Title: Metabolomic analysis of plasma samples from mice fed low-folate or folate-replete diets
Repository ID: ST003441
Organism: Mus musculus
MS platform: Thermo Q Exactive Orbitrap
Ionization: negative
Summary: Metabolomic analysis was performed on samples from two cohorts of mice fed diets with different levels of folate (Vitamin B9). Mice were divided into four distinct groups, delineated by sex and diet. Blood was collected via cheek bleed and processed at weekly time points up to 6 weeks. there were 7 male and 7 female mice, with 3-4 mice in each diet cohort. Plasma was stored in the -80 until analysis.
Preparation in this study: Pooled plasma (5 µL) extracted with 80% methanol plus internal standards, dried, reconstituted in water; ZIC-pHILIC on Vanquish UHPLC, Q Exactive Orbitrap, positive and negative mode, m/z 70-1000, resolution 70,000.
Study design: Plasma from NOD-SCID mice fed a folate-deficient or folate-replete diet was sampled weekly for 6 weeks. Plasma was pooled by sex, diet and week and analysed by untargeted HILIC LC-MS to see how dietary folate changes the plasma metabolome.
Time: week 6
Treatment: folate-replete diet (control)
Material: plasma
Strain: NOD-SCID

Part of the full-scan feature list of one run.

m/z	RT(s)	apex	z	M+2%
125.900	21	5.6e4	-	-
121.030	25	2.6e5	-	-
125.900	48	7.0e4	-	-
125.900	58	6.1e4	-	-
169.834	61	6.1e4	-	-
167.837	62	5.3e4	-	-
121.030	66	2.7e5	-	-
411.091	72	6.2e4	1	-
414.877	75	5.0e4	-	-
194.869	78	1.1e5	-	-
205.833	78	5.5e4	-	-
214.833	79	8.0e4	-	-
292.892	79	6.8e4	-	-
474.844	83	7.6e4	-	-
212.835	83	6.9e4	-	-
310.903	83	3.9e4	-	-
196.867	84	1.0e5	-	-
203.835	84	5.6e4	-	-
343.065	84	4.6e4	-	-
369.010	89	1.1e5	-	-
359.007	89	4.2e4	-	-
368.012	90	3.8e5	2	-
298.083	90	3.0e5	2	-
315.073	90	1.7e5	-	-
314.074	90	1.3e5	-	-
298.093	90	1.2e5	-	-
301.057	90	7.5e4	-	-
907.539	90	6.2e4	-	-
673.072	91	2.2e5	-	-
461.250	91	1.9e5	2	-
280.242	91	1.8e5	-	-
901.370	91	1.4e5	1	-
462.258	91	1.4e5	-	-
280.113	91	1.2e5	-	-
871.542	91	9.1e4	-	-
299.100	91	7.7e4	-	-
79.957	91	7.3e4	-	-
300.059	91	6.2e4	-	-
94.983	91	5.9e4	-	-
96.398	91	5.6e4	-	-
